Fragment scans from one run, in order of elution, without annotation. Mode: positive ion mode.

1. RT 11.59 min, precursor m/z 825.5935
ions = [(125.019,7),(134.096,4),(151.038,4),(184.074,8),(210.080,4),(220.053,4),(275.087,4),(368.167,4),(385.271,18),(403.284,96),(404.285,18),(433.291,4),(441.275,5),(443.309,5),(445.209,5),(445.291,100),(446.295,16),(447.305,4),(448.202,4)]

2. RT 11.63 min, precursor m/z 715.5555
ions = [(125.022,2),(177.055,3),(335.255,100),(336.258,21),(337.260,3),(403.281,76),(404.284,17),(405.289,3)]

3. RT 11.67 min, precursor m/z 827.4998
ions = [(93.071,4),(105.069,4),(113.057,4),(167.070,3),(209.078,4),(243.079,3),(331.187,4),(379.291,5),(403.300,4),(407.311,4),(415.352,4),(433.318,3),(519.294,20),(520.306,6),(521.307,3),(549.232,4),(549.263,8),(551.276,4),(569.412,3),(827.494,100)]

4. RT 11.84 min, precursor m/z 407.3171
ions = [(92.056,10),(107.080,9),(110.100,7),(111.109,10),(119.094,9),(136.035,30),(137.041,8),(161.131,7),(163.109,9),(173.097,8),(235.098,9),(321.209,38),(335.182,9),(339.222,100),(340.219,23),(357.183,8),(357.222,12)]

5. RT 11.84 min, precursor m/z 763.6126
ions = [(184.073,22),(379.281,100),(380.285,22),(407.312,41),(408.316,11)]

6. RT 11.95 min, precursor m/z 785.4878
ions = [(184.073,100),(185.077,8),(491.261,12),(492.272,2),(535.284,4),(782.566,2),(785.481,29)]

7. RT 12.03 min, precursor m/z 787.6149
ions = [(184.073,100),(185.075,9),(250.176,5),(266.169,3),(403.276,4),(405.296,55),(406.300,12),(407.297,4),(485.362,2),(491.263,3),(507.251,4),(508.257,3),(519.304,3),(784.584,2),(785.477,38)]

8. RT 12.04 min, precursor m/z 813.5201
ions = [(159.114,1),(181.085,1),(184.073,24),(185.073,2),(214.013,1),(317.211,1),(333.163,1),(347.109,1),(388.172,1),(389.124,1),(391.279,1),(405.291,1),(406.237,1),(412.845,1),(429.264,1),(429.311,1),(447.305,4),(497.303,2),(519.293,13),(520.296,4),(521.307,2),(535.288,10),(536.287,2),(810.592,1),(811.505,1),(811.561,1),(811.605,1),(813.512,100)]

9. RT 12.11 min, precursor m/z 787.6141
ions = [(184.073,16),(405.297,100),(406.299,24),(407.305,3)]

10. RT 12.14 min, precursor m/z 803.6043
ions = [(123.047,2),(125.018,3),(146.982,2),(182.055,2),(184.074,22),(195.116,2),(211.093,3),(237.113,3),(244.127,8),(267.130,3),(341.228,2),(361.269,8),(362.272,3),(405.294,80),(406.231,2),(406.300,24),(407.302,3),(419.283,5),(420.286,5),(421.212,3),(421.291,100),(422.297,25),(423.191,2),(423.299,6),(443.265,2),(745.490,5),(801.477,4)]

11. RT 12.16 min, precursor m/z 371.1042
ions = [(111.070,4),(124.083,4),(149.045,9),(167.053,9),(169.035,11),(225.043,7),(250.971,7),(265.025,10),(267.003,41),(267.999,11),(268.978,44),(269.981,14),(281.052,14),(283.030,15),(284.036,4),(285.010,100),(286.013,24),(287.011,14),(288.015,5),(299.061,42),(300.059,13),(301.055,5),(303.023,8),(304.022,10),(355.076,7)]

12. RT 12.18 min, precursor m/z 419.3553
ions = [(109.064,5),(121.063,5),(136.050,5),(137.060,100),(138.065,16),(140.994,2),(149.098,3),(151.075,3),(163.075,19),(177.090,92),(178.093,13),(191.108,39),(192.111,3),(199.025,6),(205.121,3),(206.130,3),(217.038,2),(400.331,4)]

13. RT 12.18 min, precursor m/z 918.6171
ions = [(159.121,2),(192.064,3),(209.130,3),(227.145,5),(228.156,2),(236.066,3),(236.099,4),(293.237,3),(319.237,3),(337.252,23),(338.254,3),(357.282,5),(380.181,4),(472.286,2),(490.215,3),(490.293,100),(491.298,41),(492.308,10),(508.310,13),(509.302,7),(526.317,6),(846.569,4),(847.564,4),(864.574,4),(865.574,2),(882.594,3),(883.598,3),(900.593,6)]

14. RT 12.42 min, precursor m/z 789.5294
ions = [(117.073,5),(121.103,4),(147.115,4),(161.133,4),(179.145,3),(184.073,100),(185.074,8),(219.177,31),(220.184,4),(239.241,4),(257.191,4),(262.258,4),(275.201,32),(276.201,8),(293.201,4),(313.276,9),(335.258,39),(336.263,8),(349.234,11),(350.235,3),(362.302,3),(407.313,18),(408.320,3),(461.285,3),(495.294,5),(609.456,21),(610.452,7),(787.147,5)]

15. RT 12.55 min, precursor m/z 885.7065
ions = [(165.089,2),(172.047,3),(184.070,2),(454.249,2),(454.341,100),(455.347,32),(456.344,6),(473.272,2),(495.358,2),(602.409,3)]

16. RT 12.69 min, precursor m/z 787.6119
ions = [(184.072,100),(185.076,12),(186.079,3),(275.196,2),(405.296,40),(406.297,8),(423.315,4),(524.508,3),(525.509,2)]

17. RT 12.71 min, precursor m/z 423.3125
ions = [(95.087,5),(107.089,4),(108.044,17),(109.053,7),(111.065,6),(136.039,100),(137.041,25),(138.051,11),(141.033,5),(144.073,5),(145.016,4),(154.052,11),(155.051,4),(161.011,5),(179.001,5),(204.019,4),(220.102,6),(238.117,4),(249.141,5),(268.276,6),(276.158,5),(363.282,4),(377.319,4),(384.302,4),(402.297,10),(403.302,13),(420.311,30),(421.312,26)]

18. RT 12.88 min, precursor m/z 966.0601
ions = [(97.031,8),(127.038,17),(189.003,8),(203.022,8),(225.043,10),(227.044,8),(229.034,8),(261.221,23),(332.154,13),(333.147,8),(335.149,33),(335.257,100),(336.264,13),(337.154,13),(381.035,10),(409.192,10),(410.195,10),(497.310,27),(571.241,19),(659.359,22),(660.367,12),(831.450,27),(832.478,13),(833.456,15),(834.456,15),(961.567,12),(962.583,26),(963.582,12)]

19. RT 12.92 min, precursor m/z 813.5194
ions = [(163.149,3),(184.073,93),(185.030,3),(185.080,6),(186.081,4),(261.210,3),(357.290,3),(409.332,3),(410.334,3),(415.197,3),(519.294,12),(520.287,5),(535.286,11),(536.278,3),(810.535,3),(810.562,3),(811.585,3),(813.513,100)]

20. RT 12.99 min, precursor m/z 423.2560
ions = [(116.971,13),(116.984,14),(118.968,15),(130.999,19),(144.994,14),(145.017,19),(148.958,17),(158.996,24),(167.035,12),(170.995,22),(173.009,20),(174.990,93),(176.990,26),(179.001,23),(181.053,27),(183.045,13),(184.983,12),(185.009,30),(187.027,13),(189.006,100),(191.001,25),(195.070,17),(199.024,19),(201.019,12),(203.021,16),(205.019,13),(341.199,22),(359.205,16)]

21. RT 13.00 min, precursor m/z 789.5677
ions = [(81.074,3),(131.068,3),(151.112,4),(163.114,3),(182.052,4),(184.034,3),(184.073,100),(185.077,11),(186.081,3),(251.096,4),(255.115,4),(277.207,5),(283.111,3),(295.153,5),(335.254,4),(351.256,3),(381.176,3),(382.192,3),(397.263,5),(398.276,4),(403.276,3),(409.331,4),(415.272,7),(771.556,5),(772.565,4),(787.493,3),(787.568,4),(789.562,88)]

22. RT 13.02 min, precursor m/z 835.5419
ions = [(123.110,5),(135.114,4),(137.132,5),(151.073,6),(184.073,45),(239.239,12),(261.216,4),(262.256,4),(263.236,13),(281.278,4),(313.272,27),(314.269,5),(317.242,6),(319.265,5),(335.074,4),(361.227,5),(367.130,6),(369.178,4),(573.485,5),(574.494,8),(575.382,7),(575.503,100),(576.497,28),(577.508,7),(654.492,10),(672.496,12),(673.485,6),(833.545,5)]

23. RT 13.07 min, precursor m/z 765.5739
ions = [(145.106,4),(161.129,5),(175.151,4),(184.076,39),(185.080,7),(187.148,4),(189.125,5),(189.156,4),(197.130,4),(215.183,8),(227.145,7),(261.178,5),(275.202,7),(309.257,21),(310.258,5),(321.255,4),(337.254,25),(338.255,4),(339.263,6),(355.262,61),(356.261,15),(357.278,100),(358.281,10),(373.272,17),(374.286,5),(729.426,4),(729.543,22),(730.552,11)]

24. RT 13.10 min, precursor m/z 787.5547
ions = [(125.001,2),(184.073,100),(185.076,7),(787.545,20)]

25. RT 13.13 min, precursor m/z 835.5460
ions = [(95.085,5),(109.102,4),(111.082,3),(123.117,2),(125.135,2),(127.114,2),(135.118,2),(161.131,3),(163.150,2),(181.085,2),(184.073,20),(221.225,2),(239.238,11),(240.243,3),(263.233,10),(280.257,2),(313.272,7),(314.273,4),(573.492,3),(575.502,100),(576.507,33),(577.508,9)]

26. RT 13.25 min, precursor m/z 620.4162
ions = [(125.991,4),(245.937,3),(269.935,4),(287.947,3),(289.942,5),(290.929,4),(291.937,4),(309.948,3),(329.961,4),(331.955,13),(333.950,4),(351.961,9),(353.953,4),(373.964,4),(391.976,4),(393.970,23),(395.963,4),(413.976,12),(415.972,13),(455.988,19),(457.984,6),(475.994,21),(477.989,37),(478.990,3),(540.007,100),(541.006,9),(558.016,35),(559.018,3)]

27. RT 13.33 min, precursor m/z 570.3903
ions = [(105.070,6),(133.098,6),(182.050,100),(183.053,16),(189.164,6),(193.095,5),(194.047,23),(195.054,6),(196.066,32),(203.179,5),(217.201,5),(228.149,5),(250.110,31),(286.049,6),(302.060,9),(303.070,5),(303.945,5),(311.285,5),(312.331,6),(343.983,5),(460.950,5),(502.323,27),(503.318,14),(514.315,22),(515.333,9),(568.560,10),(570.386,27)]

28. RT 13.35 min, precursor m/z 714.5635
ions = [(84.091,3),(94.072,4),(95.082,3),(147.121,4),(161.130,3),(184.072,7),(193.085,3),(193.195,3),(221.207,3),(233.222,3),(245.226,9),(250.255,11),(251.251,4),(262.254,100),(263.256,16),(264.265,5),(272.259,4),(279.224,3),(280.261,11),(417.260,4),(478.350,3),(504.483,3),(516.480,10),(517.482,7),(518.493,3),(534.491,8),(535.486,4),(587.460,6)]

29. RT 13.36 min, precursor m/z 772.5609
ions = [(85.031,5),(100.077,4),(128.072,5),(142.086,7),(184.075,36),(185.082,4),(229.207,4),(267.043,4),(313.275,34),(314.281,5),(342.280,5),(358.286,7),(359.284,8),(360.231,4),(362.308,100),(363.312,21),(380.312,4),(460.282,4),(557.796,4),(754.543,6),(769.515,6),(770.503,7),(772.558,6)]

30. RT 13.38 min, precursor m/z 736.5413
ions = [(81.074,1),(95.085,1),(177.175,2),(184.073,13),(185.086,2),(197.084,1),(255.124,1),(295.143,1),(320.264,2),(482.313,2),(592.440,6),(593.442,4),(609.452,2),(610.392,2),(610.441,7),(611.466,3),(717.524,3),(718.514,2),(736.538,100)]

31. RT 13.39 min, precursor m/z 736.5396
ions = [(95.088,1),(97.104,1),(151.081,1),(165.097,1),(175.110,1),(184.052,1),(184.075,2),(185.076,1),(191.108,1),(306.276,1),(320.263,1),(325.233,1),(342.277,1),(354.236,1),(482.305,1),(483.315,1),(575.248,1),(592.447,5),(593.446,2),(594.442,1),(610.443,4),(611.454,2),(717.523,4),(718.524,2),(719.560,1),(733.524,1),(736.538,100)]

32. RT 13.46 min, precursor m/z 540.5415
ions = [(102.094,3),(255.237,2),(256.264,100),(257.271,22),(258.280,3),(272.261,2),(274.276,8),(283.266,83),(284.296,94),(285.301,19),(286.307,4),(302.305,6),(303.314,3),(311.296,74),(312.300,16),(313.303,3),(537.313,12),(538.321,5),(540.538,80)]

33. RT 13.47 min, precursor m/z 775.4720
ions = [(121.101,36),(135.118,17),(147.118,21),(184.074,30),(203.023,18),(215.180,22),(225.043,17),(233.192,19),(239.057,17),(261.217,26),(304.125,17),(307.125,22),(307.228,99),(308.230,27),(332.154,27),(333.148,31),(335.152,28),(335.260,79),(336.266,17),(362.309,19),(381.153,24),(382.169,23),(469.283,72),(470.286,27),(497.312,17),(771.496,36),(772.505,100),(773.501,25)]

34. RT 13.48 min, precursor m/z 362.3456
ions = [(84.050,5),(93.073,4),(95.087,11),(98.061,5),(107.075,4),(109.104,16),(111.122,5),(121.103,7),(122.095,4),(123.079,5),(133.103,7),(137.130,5),(151.110,5),(152.104,7),(154.125,16),(182.152,5),(196.171,7),(224.201,5),(236.199,5),(264.245,5),(266.234,4),(280.262,7),(289.259,4),(294.320,7),(362.347,100)]

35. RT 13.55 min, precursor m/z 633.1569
ions = [(223.063,9),(224.062,5),(225.055,7),(226.050,3),(227.043,5),(267.001,2),(283.042,4),(285.010,9),(286.010,2),(287.008,5),(297.082,2),(299.061,5),(300.063,5),(301.058,8),(302.062,4),(355.072,7),(356.072,9),(357.069,13),(358.071,4),(359.029,3),(359.068,2),(360.022,3),(361.030,4),(362.024,2),(372.113,2),(429.105,2),(630.469,2),(633.151,100)]

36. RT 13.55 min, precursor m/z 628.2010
ions = [(149.047,4),(167.055,9),(207.034,5),(223.064,67),(224.064,9),(225.044,36),(226.046,8),(267.001,9),(281.051,10),(285.011,49),(286.011,14),(287.010,6),(297.085,7),(299.063,66),(300.061,15),(301.059,8),(303.024,4),(341.019,8),(355.070,100),(356.070,33),(357.068,18),(359.029,28),(360.031,11),(361.032,5),(371.101,13),(372.099,4),(373.085,4),(429.091,6)]

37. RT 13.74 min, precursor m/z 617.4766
ions = [(135.118,6),(163.152,7),(172.999,6),(241.190,8),(249.148,7),(250.029,6),(277.215,6),(289.947,7),(331.949,11),(333.171,7),(335.215,19),(336.213,7),(339.254,28),(340.251,8),(349.968,11),(351.963,9),(393.966,20),(413.973,24),(415.969,9),(455.980,16),(475.996,22),(477.981,21),(540.008,61),(558.023,23),(615.413,6),(617.473,100)]

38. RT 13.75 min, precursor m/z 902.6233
ions = [(215.177,2),(243.210,3),(321.260,4),(322.265,2),(339.265,11),(340.274,2),(357.279,8),(358.281,3),(490.289,2),(492.311,100),(493.316,32),(494.320,6),(510.320,6),(511.333,2),(848.586,4),(866.598,2),(884.602,4)]

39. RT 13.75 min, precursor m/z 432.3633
ions = [(121.065,3),(123.082,2),(135.080,3),(151.076,17),(152.084,8),(163.113,5),(164.084,27),(165.088,5),(173.094,3),(175.110,2),(176.085,4),(177.090,4),(189.091,14),(190.098,3),(191.106,100),(192.109,13),(203.110,4),(205.121,3),(295.299,2)]

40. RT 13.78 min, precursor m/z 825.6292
ions = [(145.104,7),(159.114,5),(184.079,7),(191.106,6),(193.069,7),(255.153,5),(255.193,6),(261.227,6),(287.204,5),(357.275,15),(358.288,7),(395.293,5),(397.307,100),(398.317,22),(399.316,11),(771.592,5),(823.471,5)]

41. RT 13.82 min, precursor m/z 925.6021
ions = [(184.075,16),(217.022,6),(324.998,7),(532.290,13),(866.439,5),(922.023,14),(923.019,8),(923.575,8),(925.600,100)]

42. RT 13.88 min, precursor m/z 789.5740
ions = [(104.111,4),(184.073,100),(185.079,12),(186.074,3),(358.288,3),(397.271,4),(415.285,5),(461.286,2),(786.626,2)]

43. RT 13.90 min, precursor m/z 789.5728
ions = [(184.073,36),(185.077,2),(186.079,2),(358.283,1),(359.286,1),(397.272,4),(398.265,1),(415.279,6),(416.280,1),(647.451,1),(786.548,1),(787.585,1),(789.564,100)]

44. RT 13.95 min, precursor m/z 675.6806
ions = [(95.084,6),(97.099,5),(114.094,7),(121.100,5),(123.119,4),(135.115,9),(149.132,4),(153.126,4),(156.137,4),(163.151,6),(177.157,4),(181.167,3),(184.073,81),(184.172,5),(198.188,4),(205.198,4),(212.201,4),(219.208,5),(226.221,4),(254.250,6),(268.265,4),(303.308,17),(321.314,20),(322.321,6),(338.340,100),(339.344,31),(565.395,4),(673.495,5)]

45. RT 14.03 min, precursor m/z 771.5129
ions = [(96.094,3),(184.072,51),(185.041,4),(221.090,3),(221.148,3),(247.160,3),(275.203,3),(310.237,4),(313.271,6),(322.266,3),(339.274,5),(340.273,6),(357.238,5),(357.280,19),(358.283,22),(359.288,7),(475.222,3),(493.278,27),(494.284,4),(495.276,3),(519.297,16),(520.296,5),(659.481,4),(769.485,4),(771.505,100)]

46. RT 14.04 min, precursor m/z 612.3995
ions = [(91.058,5),(117.959,5),(135.115,5),(151.079,4),(161.134,4),(173.133,4),(182.049,100),(183.047,4),(194.048,12),(196.066,23),(197.078,6),(222.202,4),(242.938,4),(250.112,18),(251.109,4),(333.191,4),(496.313,8),(544.327,26),(545.330,16),(556.328,21),(557.329,14),(558.019,4),(558.338,4)]

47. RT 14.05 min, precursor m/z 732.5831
ions = [(125.098,6),(135.113,8),(139.081,6),(147.115,10),(149.126,7),(158.084,14),(161.138,7),(163.125,6),(179.106,6),(184.071,31),(201.171,6),(213.162,6),(215.181,11),(252.161,9),(261.225,6),(278.181,8),(282.198,8),(306.206,7),(321.256,18),(322.258,8),(339.267,47),(340.271,12),(357.281,14),(414.300,100),(415.301,25),(416.300,7),(713.490,9),(714.600,6)]

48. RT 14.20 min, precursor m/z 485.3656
ions = [(95.088,40),(135.117,46),(174.991,86),(188.963,67),(189.005,54),(189.965,39),(196.988,38),(199.030,73),(215.020,100),(281.079,45),(311.039,48),(362.179,38),(483.365,52)]

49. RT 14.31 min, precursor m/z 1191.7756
ions = [(97.031,8),(153.025,5),(261.221,12),(333.157,5),(335.130,6),(335.156,10),(335.258,49),(336.160,8),(336.257,7),(337.149,8),(339.107,8),(407.169,6),(409.183,8),(410.196,7),(479.185,6),(479.303,6),(497.254,7),(497.310,100),(498.314,22),(553.237,7),(571.246,10),(573.228,5),(595.466,6),(831.448,22),(832.455,17),(833.461,20),(834.453,17),(835.467,5)]

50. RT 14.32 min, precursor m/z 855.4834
ions = [(141.028,4),(179.109,5),(329.151,5),(417.262,4),(519.289,13),(520.292,7),(797.431,5),(797.520,100),(798.459,7),(798.523,55),(799.518,15),(853.592,7)]

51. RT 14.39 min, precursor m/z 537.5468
ions = [(181.084,3),(183.071,2),(255.119,3),(256.263,5),(274.269,2),(281.294,19),(282.278,100),(283.226,2),(283.279,24),(284.291,8),(285.291,3),(299.305,15),(300.304,7),(311.304,4)]

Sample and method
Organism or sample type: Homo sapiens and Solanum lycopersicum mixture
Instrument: maXis
Material: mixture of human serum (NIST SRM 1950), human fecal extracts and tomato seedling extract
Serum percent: 40
Extract: 70/30 methanol/water, SPE Oasis HLB
Project: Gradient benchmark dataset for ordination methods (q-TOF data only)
